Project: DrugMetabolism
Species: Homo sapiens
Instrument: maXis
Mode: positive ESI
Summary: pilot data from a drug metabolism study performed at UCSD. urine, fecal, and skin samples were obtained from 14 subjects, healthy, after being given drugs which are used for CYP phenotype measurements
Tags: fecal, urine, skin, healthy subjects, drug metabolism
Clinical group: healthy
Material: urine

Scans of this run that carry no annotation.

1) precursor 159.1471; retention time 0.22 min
83.0452: 72; 84.0490: 11; 90.9728: 103; 100.0715: 334; 101.8947: 9
102.9664: 8; 116.0438: 13; 130.0813: 15; 145.0241: 19; 159.1473: 999

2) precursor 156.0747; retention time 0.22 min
80.9410: 26; 83.0551: 46; 110.0044: 97; 110.0673: 715; 111.0741: 63
112.0784: 27; 136.9267: 90; 138.0471: 27; 151.0418: 30; 156.0738: 999

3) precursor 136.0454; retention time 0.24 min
76.0719: 40; 109.5511: 19; 136.0455: 999

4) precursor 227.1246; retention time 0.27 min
114.0633: 999; 115.0627: 76; 132.0604: 146; 156.0780: 51; 168.1149: 25
184.1093: 27; 190.0187: 36; 191.0226: 37; 194.0939: 26; 227.1275: 39

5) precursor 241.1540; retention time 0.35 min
165.0619: 80; 166.0692: 24; 168.0864: 67; 180.0858: 23; 196.0813: 99
197.0909: 15; 222.0968: 32; 222.1234: 17; 223.0974: 17; 241.1542: 999

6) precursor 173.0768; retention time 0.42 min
127.0727: 64; 129.0146: 62; 132.0023: 108; 139.0005: 50; 156.0600: 87
157.0109: 77; 157.0661: 50; 162.1070: 58; 165.0224: 60; 173.0779: 999

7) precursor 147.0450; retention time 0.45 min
83.0420: 20; 86.0559: 999; 87.0392: 262; 87.0597: 71; 101.0088: 23
104.0675: 39; 105.0363: 27; 119.0130: 257; 128.0672: 23; 147.0456: 590

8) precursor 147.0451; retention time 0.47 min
76.9978: 25; 86.0557: 999; 87.0352: 143; 87.0580: 24; 104.0694: 43
116.9454: 25; 119.0138: 257; 128.0670: 85; 130.0887: 34; 147.0452: 547

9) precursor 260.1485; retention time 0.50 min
85.0236: 298; 99.0395: 119; 128.0529: 76; 145.0445: 398; 201.0753: 248
216.0315: 87; 223.1392: 90; 226.0569: 108; 247.0553: 105; 260.1514: 999

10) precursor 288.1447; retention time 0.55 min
85.0229: 99; 99.0383: 63; 144.0968: 52; 159.1184: 52; 167.0611: 54
190.0346: 48; 229.0726: 153; 241.0854: 81; 286.1237: 61; 288.1446: 999

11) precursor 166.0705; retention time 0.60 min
80.0432: 38; 85.0558: 53; 132.0199: 59; 132.9649: 42; 149.0457: 182
151.0943: 40; 162.0032: 83; 166.0706: 999

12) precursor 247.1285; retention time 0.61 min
84.0385: 101; 102.0523: 45; 118.0822: 813; 119.0865: 45; 130.0462: 147
156.1000: 41; 184.0943: 345; 185.0991: 65; 230.1009: 279; 247.1308: 999

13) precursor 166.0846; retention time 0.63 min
110.0290: 27; 120.0774: 999; 121.0807: 61; 131.0458: 41; 149.0602: 46
166.0832: 425

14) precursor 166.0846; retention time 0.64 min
120.0771: 999; 121.0806: 46; 131.0464: 23; 149.0573: 48; 166.0846: 510

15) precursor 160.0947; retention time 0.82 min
100.0714: 999; 137.9836: 62; 141.9492: 88; 142.0819: 94; 153.9544: 53
160.0933: 177

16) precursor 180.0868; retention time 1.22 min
84.9553: 61; 102.9679: 48; 119.0106: 55; 121.0236: 140; 132.9923: 50
136.9246: 68; 137.0701: 55; 140.9492: 70; 163.0592: 57; 180.0867: 999

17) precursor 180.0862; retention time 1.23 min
121.0216: 207; 138.1083: 73; 146.9775: 44; 150.0069: 50; 153.0372: 59
155.0105: 48; 156.0329: 96; 163.9372: 44; 173.0231: 121; 180.0868: 999

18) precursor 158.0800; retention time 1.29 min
83.0452: 999; 97.0595: 87; 121.0223: 75; 124.9974: 70; 153.9524: 122
158.0795: 272

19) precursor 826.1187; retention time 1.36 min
146.0642: 61; 188.0702: 64; 205.0974: 328; 206.0932: 40; 227.0814: 33
290.9188: 36; 540.0150: 47; 622.0259: 999; 622.1212: 49; 623.0345: 170

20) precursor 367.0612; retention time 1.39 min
147.0667: 87; 173.0747: 97; 189.9648: 77; 191.0227: 117; 199.0235: 80
209.0364: 60; 285.9435: 60; 306.0132: 64; 365.0808: 77; 365.1363: 999

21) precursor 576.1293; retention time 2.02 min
180.0647: 58; 218.0123: 57; 236.0241: 78; 254.0325: 109; 327.1051: 75
371.0903: 54; 397.0722: 423; 398.0737: 88; 415.0821: 999; 416.0842: 193

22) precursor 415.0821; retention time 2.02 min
118.0599: 162; 209.9883: 121; 235.0542: 115; 254.0274: 136; 325.0646: 476
326.0645: 326; 343.0771: 312; 357.0532: 999; 358.0590: 188; 415.0778: 248

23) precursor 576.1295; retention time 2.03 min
180.0644: 60; 218.0121: 63; 236.0224: 126; 254.0338: 137; 327.1002: 68
397.0718: 412; 398.0748: 92; 415.0810: 999; 416.0842: 234; 417.0888: 54

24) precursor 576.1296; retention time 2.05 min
218.0126: 99; 236.0215: 106; 254.0340: 158; 327.1021: 76; 345.1137: 80
397.0713: 446; 398.0754: 117; 415.0824: 999; 416.0868: 201; 417.0842: 64

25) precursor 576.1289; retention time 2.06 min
180.0648: 60; 192.0316: 54; 236.0238: 60; 254.0316: 92; 327.1000: 71
397.0709: 360; 398.0781: 50; 415.0826: 999; 416.0839: 227; 417.0932: 49

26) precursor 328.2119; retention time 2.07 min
106.0465: 68; 121.0986: 29; 149.0907: 34; 150.0494: 32; 167.1059: 51
197.1296: 78; 251.1256: 90; 269.1426: 39; 326.0367: 123; 328.2134: 999

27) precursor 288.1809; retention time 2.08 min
105.0170: 127; 105.0309: 140; 133.0889: 96; 139.0000: 99; 180.0656: 277
229.1107: 161; 241.0631: 127; 254.0360: 212; 260.0762: 103; 288.1805: 999

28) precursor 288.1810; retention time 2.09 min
85.0620: 160; 130.0496: 102; 155.0439: 58; 226.9071: 51; 228.1741: 79
229.1025: 142; 245.0553: 79; 245.9958: 72; 246.9535: 53; 288.1807: 999

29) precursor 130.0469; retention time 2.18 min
83.0555: 28; 84.0391: 385; 102.0488: 9; 130.0466: 999

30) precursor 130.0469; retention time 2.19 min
83.0553: 31; 84.0395: 398; 85.0450: 11; 130.0470: 999

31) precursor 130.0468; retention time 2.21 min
83.0530: 16; 84.0391: 396; 84.0740: 8; 102.0506: 25; 130.0467: 999

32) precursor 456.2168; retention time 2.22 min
129.0648: 59; 175.0768: 933; 177.0755: 77; 192.1048: 999; 193.1072: 187
194.1013: 37; 251.1024: 31; 265.1149: 89; 287.0963: 39; 337.1147: 31

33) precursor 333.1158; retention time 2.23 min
149.0568: 558; 150.0604: 35; 151.0620: 26; 169.0731: 16; 201.1112: 17
275.1082: 54; 278.1933: 17; 281.0800: 19; 331.2094: 21; 333.1153: 999

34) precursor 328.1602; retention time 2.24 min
89.0562: 107; 103.0359: 753; 147.0672: 117; 191.0887: 176; 209.1199: 91
265.1292: 999; 266.1193: 104; 283.0471: 186; 311.1321: 309; 312.1438: 135

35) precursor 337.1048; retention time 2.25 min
85.0192: 8; 130.0616: 11; 141.0200: 7; 159.0252: 23; 160.9344: 7
162.0528: 158; 163.0566: 17; 216.0839: 9; 335.0919: 13; 337.1050: 999

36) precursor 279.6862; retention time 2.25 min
97.0240: 547; 121.0608: 471; 149.0727: 490; 162.0181: 528; 191.0888: 547
206.1508: 999; 231.9868: 547; 258.0721: 452; 258.1941: 547; 261.1590: 452

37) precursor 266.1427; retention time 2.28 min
85.0235: 229; 123.0390: 43; 129.0636: 62; 130.0482: 133; 144.1021: 34
147.0708: 35; 207.0640: 387; 208.0668: 58; 248.0904: 39; 266.1391: 999

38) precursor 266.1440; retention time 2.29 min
84.0396: 201; 85.0238: 713; 116.0583: 96; 129.0620: 190; 130.0467: 999
136.0708: 133; 147.0775: 229; 169.0553: 144; 207.0636: 654; 247.0947: 119

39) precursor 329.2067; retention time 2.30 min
105.0247: 87; 121.0591: 93; 133.0809: 93; 149.0578: 999; 151.1080: 136
262.9906: 98; 265.0089: 101; 301.0590: 90; 327.2035: 204; 329.2092: 414

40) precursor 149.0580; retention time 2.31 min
105.0295: 154; 149.0582: 999

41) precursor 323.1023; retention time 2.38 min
130.0647: 487; 135.0533: 437; 140.9813: 387; 147.0416: 375; 199.0361: 350
245.0760: 724; 259.0805: 462; 298.0830: 450; 299.0680: 849; 309.0813: 999

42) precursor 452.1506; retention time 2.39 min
152.0872: 131; 165.0975: 29; 285.1420: 288; 286.1454: 67; 299.1609: 40
300.1659: 599; 301.1694: 87; 331.1312: 188; 332.1357: 63; 452.1505: 999

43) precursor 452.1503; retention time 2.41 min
152.0869: 225; 165.0962: 101; 282.1453: 51; 285.1414: 457; 286.1455: 54
299.1646: 58; 300.1668: 680; 301.1712: 202; 331.1291: 227; 452.1509: 999

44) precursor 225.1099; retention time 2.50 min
116.9735: 73; 130.0620: 307; 163.1163: 82; 176.0612: 99; 178.0955: 73
196.9722: 96; 206.1190: 99; 215.0444: 114; 216.0404: 85; 225.1075: 999

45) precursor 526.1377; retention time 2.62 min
187.0724: 97; 215.0493: 175; 229.0854: 999; 304.1046: 242; 323.1530: 150
337.1021: 250; 338.1055: 153; 350.1069: 886; 351.1036: 196; 394.1160: 102

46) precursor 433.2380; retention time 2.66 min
149.0650: 125; 158.0920: 104; 213.0880: 90; 219.1196: 101; 256.1276: 142
307.0439: 114; 359.8299: 101; 398.9864: 94; 431.1235: 163; 433.2341: 999

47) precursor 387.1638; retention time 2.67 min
167.0973: 109; 191.1023: 100; 209.1120: 202; 211.1291: 498; 212.1351: 180
217.0240: 100; 270.1312: 106; 385.1490: 149; 385.2412: 121; 387.1624: 999

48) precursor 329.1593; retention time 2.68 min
123.1146: 236; 124.1176: 201; 133.0957: 192; 139.1180: 156; 149.0575: 999
157.0577: 170; 227.0348: 201; 262.9763: 201; 265.1454: 277; 284.1269: 308

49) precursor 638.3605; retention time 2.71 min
232.0920: 293; 261.0537: 198; 313.1522: 132; 331.1688: 128; 341.0049: 376
359.0197: 200; 515.2729: 157; 632.6942: 136; 633.0132: 121; 638.3579: 999

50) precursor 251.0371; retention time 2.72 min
85.0958: 59; 127.1099: 86; 143.0906: 61; 159.0936: 90; 169.1171: 109
171.0785: 999; 172.0889: 63; 185.0565: 78; 206.1598: 80; 251.0355: 614

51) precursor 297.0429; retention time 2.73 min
91.0519: 60; 97.0203: 47; 147.0974: 36; 155.0570: 39; 171.0779: 659
172.0786: 113; 251.0372: 999; 252.0376: 171; 253.0344: 109; 283.0715: 38

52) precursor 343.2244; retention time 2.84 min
85.0217: 85; 105.0295: 100; 124.0862: 66; 133.0592: 94; 144.0966: 70
163.0735: 473; 229.1422: 83; 273.1501: 68; 321.0623: 75; 343.2269: 999

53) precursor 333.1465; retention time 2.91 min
120.0750: 74; 149.0567: 794; 150.0872: 151; 152.0887: 77; 182.0665: 160
291.1244: 86; 295.1492: 77; 331.1300: 203; 331.2357: 148; 333.1463: 999

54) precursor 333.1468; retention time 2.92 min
149.0578: 999; 150.0595: 97; 150.0902: 48; 182.0622: 172; 277.1424: 47
282.1092: 67; 291.1196: 59; 331.1334: 186; 331.2205: 90; 333.1481: 582

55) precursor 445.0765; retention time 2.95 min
151.0977: 186; 180.0982: 99; 182.0631: 999; 183.0577: 129; 184.0645: 95
235.1667: 115; 269.1496: 99; 300.1696: 194; 365.1197: 407; 366.1289: 93

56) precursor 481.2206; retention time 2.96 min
180.0997: 999; 181.1025: 123; 285.1919: 85; 287.2058: 118; 305.1998: 148
305.2562: 80; 307.2216: 123; 356.1316: 351; 356.1733: 98; 481.2161: 93

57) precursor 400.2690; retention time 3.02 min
138.1295: 58; 147.1131: 46; 161.1294: 141; 208.1383: 56; 331.1403: 60
341.1643: 51; 357.0557: 46; 370.0111: 46; 398.2123: 71; 400.2708: 999

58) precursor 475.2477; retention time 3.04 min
132.0761: 38; 144.1065: 36; 151.1068: 56; 164.0346: 43; 253.1401: 141
254.1442: 35; 283.1753: 43; 315.1447: 54; 371.9282: 39; 475.2510: 999

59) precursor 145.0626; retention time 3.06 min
91.0496: 57; 92.0637: 40; 115.0299: 35; 115.0489: 210; 117.0610: 25
121.9643: 27; 122.0159: 130; 127.0326: 40; 145.0626: 999

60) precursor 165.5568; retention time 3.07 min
100.0564: 622; 121.0944: 999; 125.0581: 466; 125.9817: 444; 135.0356: 600
143.0775: 510; 143.9892: 555; 145.0410: 555

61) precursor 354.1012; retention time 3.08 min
112.0711: 29; 152.1047: 48; 161.0548: 25; 189.0507: 195; 190.0558: 48
269.0103: 33; 273.1388: 32; 274.1436: 691; 275.1443: 110; 354.1024: 999

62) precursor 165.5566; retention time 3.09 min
84.9539: 999; 102.9645: 735; 123.0386: 735; 125.0501: 470; 125.9757: 500
140.0065: 793; 155.0509: 852

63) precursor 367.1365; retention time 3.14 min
170.0533: 89; 191.1066: 120; 199.0194: 786; 241.0675: 111; 305.1438: 120
349.1608: 86; 365.0924: 86; 365.1353: 999; 365.1996: 114; 367.1397: 959

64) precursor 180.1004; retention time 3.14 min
105.0300: 42; 120.0803: 110; 125.9851: 64; 147.0674: 52; 150.9480: 44
155.9725: 48; 162.0897: 106; 180.1015: 999

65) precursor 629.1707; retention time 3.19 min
185.0946: 199; 231.1009: 438; 232.1047: 84; 250.0761: 999; 259.0810: 459
338.0913: 701; 426.1079: 913; 445.0810: 71; 517.1566: 111; 518.1575: 74

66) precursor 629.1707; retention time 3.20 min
185.0895: 160; 231.1015: 308; 232.1059: 57; 250.0741: 670; 259.0791: 570
323.0804: 61; 327.1615: 54; 338.0925: 868; 426.1077: 999; 427.1090: 132

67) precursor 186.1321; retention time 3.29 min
75.0221: 95; 84.9557: 98; 145.1022: 326; 162.0807: 72; 163.1118: 999
165.0614: 72; 181.1258: 142; 181.1455: 79; 183.1195: 112; 186.1291: 151

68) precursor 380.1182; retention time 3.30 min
86.0914: 172; 112.0733: 165; 169.0637: 240; 197.0572: 168; 203.0995: 141
215.0705: 233; 300.1615: 817; 301.1616: 203; 378.1538: 251; 380.1192: 999

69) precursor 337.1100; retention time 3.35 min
131.0807: 682; 135.1140: 805; 139.1078: 682; 150.1336: 634; 159.1153: 999
182.1016: 829; 255.1737: 682; 279.0845: 682; 279.1509: 926; 335.1830: 805

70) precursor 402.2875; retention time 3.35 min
105.0281: 85; 133.9662: 130; 163.0729: 218; 163.1454: 112; 280.1319: 82
303.1808: 112; 315.1965: 82; 367.0118: 88; 377.0115: 144; 402.2870: 999

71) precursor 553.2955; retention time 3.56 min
84.0733: 82; 127.0304: 72; 145.0651: 79; 179.1059: 69; 183.0676: 77
319.2469: 74; 331.1844: 89; 454.2951: 74; 524.5231: 72; 553.2946: 999

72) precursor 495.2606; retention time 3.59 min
174.1366: 46; 180.1403: 49; 255.2125: 49; 256.2152: 66; 301.2069: 79
319.2251: 999; 320.2297: 286; 337.1053: 97; 337.2308: 49; 492.2690: 245

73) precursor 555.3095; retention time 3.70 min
157.0345: 17; 171.1180: 19; 203.1816: 25; 231.1754: 23; 290.9196: 19
311.2312: 17; 333.2074: 81; 337.1055: 19; 355.8242: 19; 555.3083: 999

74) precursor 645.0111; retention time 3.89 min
155.0443: 394; 180.0356: 450; 334.0939: 465; 337.1044: 619; 365.1277: 380
430.2856: 338; 439.1047: 338; 465.0380: 366; 480.9567: 338; 645.0094: 999

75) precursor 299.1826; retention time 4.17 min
119.0821: 49; 155.1340: 49; 194.9044: 49; 225.1627: 47; 243.1958: 76
248.9002: 45; 253.1778: 86; 273.9239: 51; 288.0229: 49; 299.1826: 999

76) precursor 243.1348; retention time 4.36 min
105.0300: 67; 160.8818: 59; 200.8660: 95; 208.9556: 67; 218.1571: 84
219.0697: 84; 243.1334: 999

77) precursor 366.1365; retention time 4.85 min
126.0458: 500; 164.9274: 624; 170.9519: 449; 243.0993: 524; 271.0337: 474
279.1144: 724; 290.7816: 524; 302.7924: 999; 323.9324: 674

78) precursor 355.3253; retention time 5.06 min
79.0149: 135; 86.0451: 77; 117.0717: 87; 163.1116: 82; 313.2947: 241
331.3026: 999; 333.3090: 101; 334.3062: 82; 349.3130: 148; 353.2824: 80

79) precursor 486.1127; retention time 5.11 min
163.0730: 103; 175.0437: 132; 213.1370: 195; 226.0726: 132; 286.9894: 115
315.0626: 103; 403.2423: 115; 461.1365: 138; 466.0249: 121; 486.1160: 999

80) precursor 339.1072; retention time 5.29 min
337.1058: 999; 339.1100: 110

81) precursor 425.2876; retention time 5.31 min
83.0804: 58; 318.0196: 45; 326.2804: 56; 365.1340: 61; 368.8213: 49
371.2560: 76; 378.7799: 45; 404.9059: 63; 423.1384: 47; 425.2868: 999

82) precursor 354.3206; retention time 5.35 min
111.1125: 98; 113.0755: 102; 147.0809: 109; 269.0049: 68; 312.2815: 65
313.2956: 148; 331.2985: 999; 332.3055: 81; 349.3183: 85; 354.3186: 478

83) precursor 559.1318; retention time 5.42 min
223.0596: 31; 298.0808: 41; 299.0616: 17; 355.0721: 32; 357.0746: 36
358.0744: 24; 372.1001: 26; 373.0930: 67; 374.0945: 40; 559.1319: 999

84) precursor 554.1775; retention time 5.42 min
223.0635: 779; 225.0412: 236; 297.0824: 215; 299.0628: 246; 355.0709: 942
356.0710: 279; 371.1015: 999; 372.1032: 544; 373.0916: 309; 551.6362: 206

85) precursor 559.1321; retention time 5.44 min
224.0647: 26; 225.0606: 49; 357.0777: 48; 358.0727: 23; 371.1044: 45
372.0999: 36; 373.0844: 53; 373.1506: 23; 374.0977: 29; 559.1331: 999

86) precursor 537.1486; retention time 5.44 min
223.0602: 346; 281.0510: 194; 285.0036: 188; 300.0656: 178; 355.0668: 789
356.0724: 349; 357.0737: 301; 371.1042: 999; 372.1007: 437; 373.1004: 246

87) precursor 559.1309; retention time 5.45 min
223.0630: 78; 223.0909: 60; 224.0607: 56; 225.0608: 63; 302.0652: 67
357.0678: 108; 373.1035: 54; 401.1407: 56; 557.3936: 50; 559.1295: 999

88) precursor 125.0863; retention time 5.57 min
84.0583: 276; 112.9500: 250; 115.9582: 710; 116.9671: 999

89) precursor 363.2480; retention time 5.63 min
97.0955: 799; 99.0909: 874; 100.1096: 674; 149.0203: 824; 161.0367: 674
205.0911: 699; 209.0423: 999; 257.0749: 849; 339.8469: 699; 346.3263: 749

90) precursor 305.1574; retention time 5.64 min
80.9439: 71; 175.9847: 74; 238.9543: 95; 259.9650: 100; 280.8989: 155
285.0419: 100; 298.9125: 97; 300.8980: 84; 303.1433: 79; 305.1564: 999

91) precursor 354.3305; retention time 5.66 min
76.9978: 127; 99.0581: 189; 107.0481: 93; 147.0737: 90; 313.2958: 498
314.2887: 102; 331.3031: 999; 332.3085: 312; 333.2985: 87; 349.3116: 179

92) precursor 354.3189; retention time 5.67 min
76.9989: 130; 95.0095: 195; 113.0774: 127; 131.0838: 136; 147.0784: 118
313.2936: 364; 331.3057: 999; 332.3029: 136; 349.3079: 118; 354.3190: 564

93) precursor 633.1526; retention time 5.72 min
223.0637: 428; 284.8361: 151; 287.0049: 118; 355.0812: 168; 357.0667: 122
360.0408: 130; 369.1331: 143; 371.1015: 164; 373.1043: 197; 633.1472: 999

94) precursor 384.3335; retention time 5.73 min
216.0633: 66; 292.1150: 54; 294.1869: 84; 321.3156: 84; 322.8779: 60
325.2076: 72; 338.3457: 51; 339.3446: 93; 384.3342: 999

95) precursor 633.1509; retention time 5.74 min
223.0616: 47; 225.0634: 51; 355.0704: 47; 356.0710: 45; 357.0679: 59
371.1031: 73; 372.1035: 70; 373.1020: 104; 374.1003: 71; 633.1520: 999

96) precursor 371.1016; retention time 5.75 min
266.9962: 106; 285.0136: 379; 287.0072: 141; 299.0612: 168; 331.2976: 128
339.0438: 82; 355.0708: 999; 356.0692: 390; 357.0726: 90; 369.2931: 117

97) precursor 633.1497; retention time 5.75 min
299.0814: 56; 337.1052: 43; 356.0809: 49; 357.0704: 113; 358.0667: 58
371.0990: 60; 372.1028: 67; 373.1011: 170; 374.1000: 65; 633.1502: 999

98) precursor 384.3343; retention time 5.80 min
113.0619: 99; 143.0101: 63; 148.0405: 117; 161.9669: 78; 203.0241: 63
271.1706: 54; 295.3000: 90; 338.3464: 123; 378.8824: 51; 384.3301: 999

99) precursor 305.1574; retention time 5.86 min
107.0660: 60; 216.8742: 41; 221.9463: 43; 234.8902: 95; 241.1494: 43
246.1229: 64; 252.9072: 108; 263.8847: 62; 303.1443: 56; 305.1565: 999

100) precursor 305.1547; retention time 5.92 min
174.9531: 55; 212.2431: 55; 238.8812: 52; 238.9561: 60; 239.8873: 58
245.0709: 55; 263.8838: 50; 280.8962: 73; 303.1473: 173; 305.1567: 999
